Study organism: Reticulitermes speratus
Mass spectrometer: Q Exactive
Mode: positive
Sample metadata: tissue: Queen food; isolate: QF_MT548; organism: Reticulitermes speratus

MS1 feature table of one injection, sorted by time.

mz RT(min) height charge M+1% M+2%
458.873 5.67 8.4e4 - - -
332.911 5.67 8.2e4 - - -
446.291 5.67 3.5e4 - - -
304.179 5.70 4.4e4 - - -
230.890 5.70 2.3e4 - - -
468.305 5.79 3.4e4 - - -
308.012 5.87 3.5e4 - - -
304.282 5.87 3.2e4 - - -
659.272 5.90 2.8e4 - - -
304.317 5.95 3.7e4 - - -
305.899 5.99 8.3e4 - - -
304.299 5.99 7.3e4 - - -
402.821 5.99 6.2e4 - - -
458.873 5.99 6.1e4 - - -
523.773 5.99 5.9e4 - - -
417.847 5.99 4.4e4 - - -
285.893 5.99 4.2e4 - - -
325.920 5.99 2.8e4 - - -
327.881 5.99 2.4e4 - - -
315.996 6.02 3.9e4 - - -
369.929 6.02 2.9e4 - - -
435.921 6.02 2.6e4 - - -
334.871 6.02 2.3e4 - - -
249.185 6.10 5.0e4 1 22 -
305.269 6.10 2.9e4 - - -
267.196 6.13 8.5e4 - - -
295.227 6.13 3.9e4 - - -
287.208 6.13 3.2e4 - - -
360.181 6.13 2.5e4 - - -
236.173 6.13 2.4e4 - - -
346.222 6.17 3.8e4 - - -
507.798 6.26 2.3e4 - - -
359.947 6.28 1.1e5 - - -
527.859 6.28 7.7e4 - - -
378.978 6.28 7.4e4 - - -
350.946 6.28 5.6e4 - - -
369.929 6.28 4.0e4 - - -
380.016 6.28 4.0e4 - - -
336.931 6.28 3.9e4 - - -
363.790 6.28 3.5e4 - - -
221.154 6.28 3.2e4 - - -
464.874 6.28 2.7e4 - - -
392.994 6.28 2.6e4 - - -
420.897 6.28 2.4e4 - - -
225.102 6.34 3.2e4 - - -
333.974 6.40 2.4e4 - - -
304.185 6.49 2.7e4 - - -
501.808 6.52 3.7e4 - - -
464.874 6.52 2.9e4 - - -
284.222 6.58 1.3e5 1 25 -
404.264 6.58 2.5e4 - - -
327.881 6.58 2.3e4 - - -
343.259 6.60 1.4e5 - - -
499.766 6.60 2.6e4 - - -
326.232 6.60 2.6e4 - - -
305.899 6.64 9.9e4 - - -
371.850 6.64 8.2e4 - - -
342.967 6.64 7.9e4 - - -
402.821 6.64 7.1e4 - - -
318.887 6.64 6.8e4 - - -
523.773 6.64 6.8e4 - - -
375.863 6.64 5.8e4 - - -
359.818 6.64 5.3e4 - - -
537.824 6.64 4.3e4 - - -
400.845 6.64 4.1e4 - - -
505.750 6.64 3.7e4 - - -
407.825 6.64 3.4e4 - - -
246.862 6.64 3.0e4 - - -
419.840 6.64 2.8e4 - - -
289.927 6.64 2.7e4 - - -
517.781 6.64 2.5e4 - - -
345.951 6.64 2.3e4 - - -
353.881 6.64 2.3e4 - - -
542.207 6.67 1.0e5 1 39 -
525.180 6.67 3.0e4 - - -
379.249 6.70 2.9e4 - - -
346.259 6.74 3.0e4 - - -
269.211 6.74 2.4e4 - - -
326.920 6.84 1.1e5 - - -
371.850 6.84 7.2e4 - - -
402.821 6.84 6.4e4 - - -
423.847 6.84 2.5e4 - - -
521.778 6.84 2.3e4 - - -
267.172 6.93 5.4e4 - - -
221.154 6.98 6.0e4 - - -
287.208 6.98 3.7e4 - - -
287.200 6.98 2.3e4 - - -
304.196 7.03 8.8e4 1 16 -
304.308 7.03 8.7e4 - - -
286.274 7.03 6.8e4 - - -
360.238 7.09 9.2e4 1 19 -
304.186 7.12 5.3e4 - - -
343.212 7.12 3.9e4 - - -
334.871 7.12 2.4e4 - - -
287.238 7.21 4.6e4 - - -
378.978 7.24 4.4e4 - - -
533.341 7.29 3.1e4 2 49 -
907.260 7.29 3.1e4 - - -
301.142 7.29 2.4e4 - - -
317.115 7.32 4.6e4 - - -
245.175 7.32 3.0e4 - - -
836.238 7.38 2.5e4 - - -
287.208 7.38 2.3e4 - - -
326.920 7.41 1.2e5 - - -
305.899 7.41 9.2e4 - - -
338.232 7.41 7.9e4 - - -
304.303 7.41 6.3e4 - - -
359.818 7.41 4.6e4 - - -
420.897 7.41 4.3e4 - - -
304.292 7.41 3.9e4 - - -
283.190 7.41 3.0e4 - - -
435.920 7.41 2.5e4 - - -
330.823 7.41 2.5e4 - - -
523.772 7.45 5.0e4 - - -
373.851 7.45 2.4e4 - - -
372.867 7.45 2.3e4 - - -
304.192 7.48 5.5e4 1 22 -
392.865 7.51 3.1e4 - - -
386.209 7.53 2.6e4 - - -
317.115 7.58 1.2e5 - - -
301.142 7.58 6.9e4 - - -
304.313 7.58 2.7e4 - - -
404.264 7.61 1.0e5 - - -
371.850 7.65 7.8e4 - - -
313.946 7.65 2.7e4 - - -
304.287 7.65 2.5e4 - - -
246.862 7.65 2.4e4 - - -
304.301 7.68 4.8e4 - - -
304.200 7.68 4.6e4 - - -
242.284 7.71 5.5e4 - - -
304.282 7.71 3.1e4 - - -
304.307 7.74 4.5e4 - - -
305.269 7.76 2.8e4 - - -
387.087 7.79 6.2e4 - - -
523.772 7.79 6.0e4 - - -
423.847 7.79 3.1e4 - - -
405.822 7.79 3.0e4 - - -
291.885 7.79 2.4e4 - - -
327.881 7.79 2.4e4 - - -
228.269 7.82 2.9e4 - - -
236.165 7.82 2.9e4 - - -
437.374 7.93 9.1e4 1 37 -
257.175 7.93 2.8e4 - - -
449.156 7.93 2.4e4 - - -
625.238 7.93 2.4e4 - - -
378.978 7.96 1.4e5 - - -
468.842 7.96 1.3e5 - - -
377.019 7.96 9.4e4 - - -
393.066 7.96 8.6e4 - - -
350.946 7.96 8.1e4 - - -
303.885 7.96 7.8e4 - - -
449.816 7.96 6.0e4 - - -
509.874 7.96 5.5e4 - - -
336.967 7.96 5.2e4 - - -
348.987 7.96 4.2e4 - - -
363.789 7.96 2.7e4 - - -
392.994 7.96 2.6e4 - - -
355.284 8.02 3.0e4 - - -
304.277 8.09 4.6e4 - - -
359.947 8.17 1.3e5 - - -
527.859 8.17 1.2e5 - - -
378.978 8.17 9.6e4 - - -
336.931 8.17 7.2e4 - - -
350.947 8.17 6.7e4 - - -
322.951 8.17 4.7e4 - - -
364.962 8.17 3.6e4 - - -
399.250 8.17 3.4e4 - - -
238.050 8.17 3.4e4 - - -
258.279 8.20 3.0e4 - - -
371.327 8.23 2.5e4 - - -
304.304 8.26 7.9e4 - - -
304.282 8.26 3.5e4 - - -
304.292 8.26 2.8e4 - - -
373.851 8.34 2.3e4 - - -
342.967 8.37 7.5e4 - - -
523.773 8.37 5.4e4 - - -
417.847 8.37 4.6e4 - - -
375.863 8.37 4.5e4 - - -
359.818 8.37 4.5e4 - - -
420.897 8.37 3.8e4 - - -
360.954 8.37 3.5e4 - - -
464.874 8.37 3.1e4 - - -
327.881 8.37 2.9e4 - - -
304.298 8.43 6.4e4 - - -
304.306 8.43 6.2e4 - - -
321.167 8.43 4.3e4 - - -
466.799 8.43 2.7e4 - - -
625.237 8.45 2.3e4 - - -
445.790 8.51 1.2e5 - - -
334.959 8.51 1.1e5 - - -
359.993 8.51 1.1e5 - - -
345.931 8.51 9.8e4 - - -
511.328 8.51 9.1e4 - - -
226.012 8.51 8.5e4 - - -
423.275 8.51 8.1e4 2 67 -
233.034 8.51 7.5e4 - - -
364.986 8.51 7.2e4 - - -
476.307 8.51 7.2e4 - - -
608.386 8.51 7.1e4 - - -
234.019 8.51 6.4e4 - - -
